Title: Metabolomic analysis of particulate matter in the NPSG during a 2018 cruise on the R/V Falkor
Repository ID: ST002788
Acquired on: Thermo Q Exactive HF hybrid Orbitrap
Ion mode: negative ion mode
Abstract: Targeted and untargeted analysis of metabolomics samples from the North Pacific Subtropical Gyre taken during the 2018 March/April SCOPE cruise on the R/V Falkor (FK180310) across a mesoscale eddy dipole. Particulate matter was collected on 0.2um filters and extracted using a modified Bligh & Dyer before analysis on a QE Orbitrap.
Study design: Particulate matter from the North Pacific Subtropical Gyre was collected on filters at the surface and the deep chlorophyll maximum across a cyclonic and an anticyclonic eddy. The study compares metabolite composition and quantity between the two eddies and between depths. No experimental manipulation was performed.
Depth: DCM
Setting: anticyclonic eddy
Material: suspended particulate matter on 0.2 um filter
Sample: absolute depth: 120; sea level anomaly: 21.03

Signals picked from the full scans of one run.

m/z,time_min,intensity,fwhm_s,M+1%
61.001,13.49,1.0e6,17,-
216.897,13.54,5.9e6,53,15
83.024,13.58,1.6e6,5,-
68.013,13.58,7.4e5,6,-
107.035,13.60,2.9e6,5,-
132.056,13.60,1.4e6,5,-
145.051,13.60,1.2e6,7,-
138.937,13.60,9.8e5,21,-
65.013,13.60,8.3e5,7,-
148.051,13.60,7.4e5,11,-
131.035,13.60,7.2e5,6,-
136.051,13.60,7.2e5,5,-
136.939,13.63,7.8e6,59,-
154.905,13.66,7.6e5,44,-
118.941,13.68,1.5e6,36,-
137.940,13.69,1.1e6,42,-
152.917,13.71,2.1e6,43,-
283.265,13.71,1.9e6,419,-
138.937,13.72,9.7e5,14,-
106.040,13.80,8.3e6,4,-
90.970,13.80,2.2e6,15,-
132.056,13.80,1.7e6,15,-
91.029,13.80,9.7e5,5,-
118.040,13.80,8.9e5,4,-
131.035,13.80,8.2e5,5,-
120.056,13.80,7.2e5,4,-
60.983,13.81,1.1e6,18,-
61.000,13.89,9.5e5,10,-
76.990,13.91,7.6e5,18,-
61.000,14.01,8.1e5,10,-
76.990,14.06,7.4e5,4,-
60.983,14.07,9.8e5,11,-
61.987,14.12,2.1e6,9,-
60.983,14.20,1.0e6,12,-
76.990,14.20,7.8e5,12,-
109.040,14.29,1.8e6,6,7
83.024,14.29,1.8e6,6,-
145.051,14.29,1.1e6,6,-
68.013,14.29,7.5e5,8,-
132.983,14.32,1.0e6,29,-
60.982,14.34,7.9e5,7,-
94.979,14.38,2.0e6,13,-
60.983,14.41,9.9e5,16,-
61.001,14.55,1.0e6,46,-
98.966,14.60,8.3e5,18,-
145.051,14.61,1.3e6,5,-
109.040,14.63,1.9e6,15,8
92.024,14.63,8.9e5,5,-
66.009,14.63,8.0e5,6,-
136.051,14.63,7.9e5,5,-
82.029,14.63,7.7e5,9,-
65.013,14.63,7.6e5,8,-
61.987,14.64,1.9e6,193,-
212.075,14.67,6.9e6,710,-
60.983,14.69,1.1e6,11,-
94.979,14.76,1.9e6,24,-
60.983,14.86,1.1e6,10,-
94.979,14.98,1.9e6,4,-
60.983,14.98,1.0e6,5,-
61.001,15.02,9.6e5,11,-
148.051,15.08,7.5e5,5,-
92.024,15.08,7.5e5,4,-
94.979,15.10,1.9e6,7,-
96.969,15.11,1.7e6,5,-
60.983,15.19,1.1e6,14,-
96.969,15.22,1.7e6,12,-
61.002,15.22,7.7e5,5,-
94.979,15.24,1.8e6,17,-
98.966,15.27,7.2e5,10,-
60.983,15.42,1.1e6,5,-
76.990,15.43,9.6e5,120,-
96.969,15.48,1.5e6,12,-
94.979,15.54,1.7e6,5,-
60.983,15.54,1.0e6,9,-
106.040,15.56,8.4e6,7,6
109.040,15.56,2.4e6,8,-
132.056,15.56,1.8e6,9,-
92.024,15.56,9.4e5,5,-
122.035,15.56,7.9e5,5,-
96.969,15.59,1.7e6,9,-
94.979,15.60,2.0e6,4,-
112.984,15.60,8.3e5,48,-
94.979,15.66,1.7e6,9,-
60.983,15.66,1.0e6,14,-
145.051,15.69,1.2e6,15,-
148.051,15.69,8.2e5,15,-
136.051,15.69,7.9e5,16,-
107.035,15.71,2.9e6,15,5
120.056,15.71,8.4e5,19,-
131.035,15.71,8.2e5,5,-
118.040,15.71,7.3e5,13,-
94.979,15.78,1.8e6,11,-
116.927,15.78,8.9e5,35,-
132.983,15.80,1.1e6,91,-
60.983,15.88,9.9e5,6,-
96.969,15.91,1.7e6,6,-
94.979,16.00,1.7e6,7,-
60.983,16.00,9.9e5,12,-
94.979,16.10,1.5e6,4,-
96.969,16.12,1.6e6,186,-
83.024,16.16,2.6e6,5,-
109.040,16.16,2.6e6,12,-
132.056,16.16,1.8e6,28,-
68.013,16.16,1.0e6,5,-
136.051,16.16,9.6e5,4,-
92.024,16.16,9.2e5,4,-
65.013,16.16,8.8e5,5,-
122.035,16.16,7.7e5,7,-
60.983,16.21,9.1e5,7,-
94.979,16.24,1.8e6,14,-
148.961,16.47,8.0e5,345,-
60.982,16.47,7.8e5,6,-
61.001,16.56,9.0e5,12,-
94.979,16.58,1.9e6,45,-
60.983,16.64,7.2e5,7,-
131.035,16.68,8.0e5,5,-
132.983,16.71,1.3e6,103,-
60.983,16.71,1.1e6,25,-
61.001,16.84,9.2e5,4,-
61.001,16.88,1.1e6,146,-
96.959,16.96,2.0e6,13,-
76.990,16.96,1.0e6,218,-
145.051,17.02,1.2e6,29,-
90.970,17.03,4.0e6,368,-
132.056,17.03,1.6e6,29,-
60.983,17.12,1.0e6,7,-
75.993,17.12,8.5e5,367,-
68.013,17.19,9.0e5,5,-
92.024,17.19,7.9e5,7,-
122.035,17.19,7.2e5,17,-
107.036,17.28,1.1e6,5,-
96.959,17.38,1.5e6,38,-
94.979,17.41,1.8e6,20,-
60.983,17.48,9.8e5,6,-
94.979,17.51,1.7e6,16,-
132.983,17.69,1.3e6,20,-
83.024,17.73,2.8e6,7,-
68.013,17.73,1.2e6,16,-
66.009,17.73,9.4e5,5,-
82.029,17.73,9.2e5,22,-
65.013,17.73,8.8e5,17,-
148.051,17.73,8.5e5,15,-
65.997,17.73,7.4e5,7,-
107.024,17.73,7.2e5,5,-
107.035,17.75,2.9e6,7,-
109.040,17.75,2.6e6,22,6
122.035,17.75,9.7e5,7,-
136.051,17.75,8.7e5,19,-
121.051,17.75,7.3e5,6,-
134.035,17.75,7.3e5,6,-
132.056,17.77,1.8e6,7,-
145.051,17.77,1.2e6,8,-
92.024,17.77,8.2e5,23,-
131.035,17.77,7.9e5,7,-
120.056,17.77,7.6e5,7,-
156.012,17.83,2.0e6,493,-
80.964,17.83,7.2e5,26,-
74.993,17.98,6.1e6,373,-
132.983,17.98,1.2e6,43,-
213.078,17.98,8.1e5,455,-
132.056,18.16,2.1e6,17,-
131.035,18.16,1.2e6,4,-
148.051,18.16,1.0e6,16,-
122.035,18.16,9.6e5,4,-
136.051,18.16,9.2e5,8,-
118.040,18.16,8.3e5,4,-
94.979,18.19,1.5e6,23,-
60.983,18.21,1.1e6,23,-
92.024,18.24,1.0e6,9,-
65.013,18.24,8.5e5,5,-
136.051,18.45,8.8e5,5,-
94.979,18.47,1.5e6,19,-
60.983,18.62,1.0e6,8,-
61.001,18.70,1.1e6,62,-
60.983,18.82,1.0e6,27,-
107.035,18.86,3.4e6,10,5
131.035,18.86,9.5e5,9,-
134.035,18.86,7.7e5,10,-
132.983,18.97,1.1e6,70,-
83.024,18.99,2.8e6,25,-
132.056,18.99,1.9e6,13,-
122.035,18.99,1.0e6,6,-
131.035,18.99,9.8e5,6,-
130.040,18.99,7.5e5,6,-
60.983,19.02,1.0e6,9,-
61.002,19.14,7.4e5,6,-
145.051,19.29,1.4e6,15,-
60.983,19.41,1.1e6,16,-
122.035,19.41,8.2e5,6,-
100.984,19.51,7.9e5,44,-
94.979,19.60,1.5e6,123,-
100.984,19.60,9.3e5,7,-
109.040,19.69,2.5e6,14,6
60.983,19.70,1.0e6,17,-
109.040,19.80,2.9e6,9,-
66.009,19.80,7.3e5,4,-
60.983,19.87,1.2e6,17,-
132.056,19.89,1.8e6,24,-
106.040,19.90,9.4e6,8,-
107.035,19.90,3.5e6,7,-
91.029,19.90,1.7e6,10,-
145.051,19.90,1.5e6,7,9
148.051,19.90,1.2e6,7,-
131.035,19.90,1.2e6,6,-
122.035,19.90,1.0e6,8,-
163.062,19.90,9.8e5,7,-
118.040,19.90,8.7e5,6,-
121.051,19.90,8.2e5,11,-
175.062,19.90,7.7e5,6,-
105.045,19.90,7.3e5,7,-
60.983,19.92,8.7e5,9,-
140.965,19.95,2.2e6,28,15
156.942,19.95,1.2e6,28,-
134.035,19.95,9.1e5,7,-
246.930,19.99,3.4e6,46,-
222.915,19.99,1.2e6,41,-
180.957,20.01,3.9e6,35,13
96.969,20.02,9.4e5,14,-
312.902,20.10,1.6e6,45,-
262.908,20.10,9.6e5,53,-
378.874,20.11,8.3e5,36,24
418.867,20.13,1.6e6,51,21
60.992,20.14,5.8e8,707,1
352.895,20.14,1.7e6,45,-
394.851,20.14,8.4e5,48,-
328.880,20.14,8.2e5,42,-
286.923,20.16,1.4e6,42,-
250.921,20.16,1.3e6,53,-
524.831,20.19,8.9e5,56,23
283.906,20.25,1.2e6,40,-
311.892,20.26,7.9e5,50,-
303.903,20.29,2.3e6,55,-
336.889,20.31,2.2e6,53,-
442.851,20.31,1.2e6,47,36
409.868,20.32,2.4e6,72,-
60.983,20.32,1.2e6,13,-
180.925,20.34,1.4e6,45,-
286.891,20.34,1.2e6,54,-
246.898,20.34,1.0e6,49,-
352.862,20.35,8.3e5,46,-
83.024,20.37,3.5e6,9,-
109.040,20.37,3.5e6,15,-
68.013,20.37,1.8e6,8,-
132.056,20.37,1.8e6,14,-
65.013,20.37,1.3e6,7,-
82.029,20.37,1.1e6,8,-
122.035,20.37,1.1e6,14,-
92.024,20.37,1.1e6,13,-
136.051,20.37,1.1e6,13,-
65.997,20.37,8.1e5,12,-
392.855,20.41,7.4e5,35,-
66.009,20.43,7.9e5,19,-
462.850,20.50,1.5e6,78,-
389.871,20.52,2.2e6,57,-
356.885,20.53,2.6e6,70,-
60.983,20.56,1.1e6,12,-
344.877,20.58,8.7e5,63,-
291.895,20.58,8.5e5,56,-
136.051,20.61,8.9e5,8,-
548.817,20.64,1.1e6,79,-
164.963,20.64,1.0e6,86,-
568.811,20.74,7.4e5,41,-
188.939,20.77,3.1e7,87,-
515.831,20.77,1.3e6,65,-
364.873,20.77,8.3e5,66,-
106.040,20.79,7.6e6,12,-
145.051,20.79,1.2e6,4,-
65.013,20.79,1.0e6,5,-
122.035,20.79,9.3e5,5,-
397.860,20.79,8.9e5,73,-
134.035,20.79,8.5e5,5,-
107.035,20.80,3.0e6,11,-
92.024,20.80,1.2e6,4,-
136.051,20.80,1.0e6,5,-
229.935,20.83,2.5e6,78,-
456.835,20.83,2.1e6,48,-
178.933,20.83,1.7e6,36,-
734.736,20.83,9.1e5,43,-
355.873,20.84,3.1e6,52,-
522.807,20.84,1.7e6,53,-
310.878,20.86,3.3e6,55,-
162.959,20.89,8.9e7,86,-
416.842,20.89,3.7e6,54,-
350.870,20.89,3.0e6,54,-
204.913,20.89,1.7e6,55,-
244.906,20.90,3.2e6,55,-
609.790,20.90,7.2e5,40,-
375.869,20.92,2.6e6,52,-
60.983,20.96,9.6e5,10,-
66.009,20.96,8.4e5,4,-
500.825,21.01,9.2e5,27,-
190.954,21.02,5.6e6,84,-
417.856,21.02,8.9e5,35,-
61.996,21.02,8.4e5,503,-
96.987,21.04,4.1e6,61,-
840.700,21.04,1.3e6,52,-
562.799,21.05,1.3e6,46,-
60.983,21.05,1.3e6,17,-
163.963,21.05,1.2e6,86,-
693.762,21.06,1.1e6,46,-
640.780,21.06,9.8e5,44,28
120.056,21.06,9.3e5,15,-
121.051,21.06,8.3e5,9,-
107.035,21.08,2.8e6,5,-
148.051,21.08,1.1e6,12,-
726.749,21.08,1.0e6,35,-
461.837,21.08,8.3e5,50,-
105.045,21.08,7.8e5,12,-
61.001,21.09,1.1e6,74,-
131.035,21.11,1.2e6,9,-
118.040,21.11,8.4e5,11,-
130.040,21.11,7.3e5,12,-
157.051,21.11,7.3e5,7,-
408.855,21.14,4.0e6,49,-
832.713,21.14,7.5e5,16,-
206.949,21.15,5.3e6,78,-
296.908,21.15,1.0e6,77,-
202.952,21.17,5.5e6,83,-
628.771,21.17,1.6e6,48,-
643.797,21.17,1.4e6,33,17
779.731,21.17,8.0e5,37,-
652.790,21.18,2.8e6,65,13
825.729,21.18,1.9e6,32,-
746.748,21.18,1.1e6,11,-
168.972,21.18,9.9e5,76,-
825.228,21.18,7.7e5,14,-
495.837,21.20,1.8e6,82,-
189.942,21.20,8.8e5,84,-
228.932,21.21,9.3e7,84,-
480.853,21.21,7.4e5,51,-
270.929,21.21,7.2e5,69,-
707.769,21.23,1.7e6,29,-
613.800,21.24,3.1e6,36,32
468.856,21.24,2.6e6,72,-
567.802,21.24,1.4e6,36,-
674.800,21.24,1.3e6,27,-
838.057,21.24,9.1e5,9,-
484.851,21.26,7.4e6,68,-
62.996,21.26,5.2e6,19,-
431.868,21.26,2.0e6,32,-
526.845,21.26,1.3e6,22,-
716.789,21.26,1.0e6,15,-
739.260,21.26,9.8e5,31,78
646.791,21.26,8.1e5,13,-
769.771,21.26,7.2e5,22,-
400.868,21.27,1.1e8,69,-
506.832,21.27,2.6e7,66,6
272.922,21.27,5.8e6,84,-
401.370,21.27,4.8e6,49,-
791.740,21.27,3.5e6,32,18
601.805,21.27,2.4e6,32,-
356.904,21.27,1.8e6,71,-
760.752,21.27,1.6e6,34,-
620.784,21.27,1.6e6,48,-
719.263,21.27,1.5e6,25,-
758.750,21.27,1.2e6,25,-
420.864,21.27,7.6e5,33,-
269.959,21.27,7.3e5,71,-
334.896,21.29,7.5e7,76,4
294.904,21.29,6.7e7,77,3
440.861,21.29,3.3e7,70,5
559.815,21.29,1.1e7,34,-
84.989,21.29,3.0e6,69,-
590.816,21.29,2.8e6,39,-
844.723,21.29,2.5e6,30,-
378.886,21.29,2.5e6,63,-
150.962,21.29,2.1e6,86,-
402.872,21.29,1.4e6,67,-
295.405,21.29,1.4e6,52,-
574.820,21.29,9.4e5,35,-
547.829,21.29,9.1e5,47,-
381.880,21.29,9.0e5,24,-
655.290,21.29,7.7e5,18,66
508.849,21.30,1.0e6,35,-
204.970,21.31,7.3e5,74,-
268.925,21.33,3.7e7,77,-
348.388,21.33,4.0e6,49,-
368.884,21.33,2.4e6,49,-
560.818,21.33,1.3e6,35,-
587.798,21.33,7.8e5,44,-
83.024,21.36,3.3e6,9,-
68.013,21.36,1.6e6,8,-
82.029,21.36,1.0e6,8,-
140.977,21.37,5.2e6,76,-
91.029,21.37,1.5e6,22,-
269.928,21.37,1.1e6,69,-
60.983,21.37,9.2e5,8,-
665.780,21.39,9.9e6,32,16
568.834,21.39,2.1e6,35,-
683.440,21.39,2.0e6,26,-
754.083,21.39,1.3e6,25,-
473.860,21.39,1.3e6,18,-
462.869,21.39,1.2e6,47,-
694.807,21.39,1.0e6,25,-
347.886,21.40,4.6e7,61,5
612.797,21.40,3.3e7,48,-
824.726,21.40,1.7e7,34,-
312.914,21.40,6.4e6,69,4
738.758,21.40,5.2e6,31,-
296.919,21.40,5.0e6,74,-
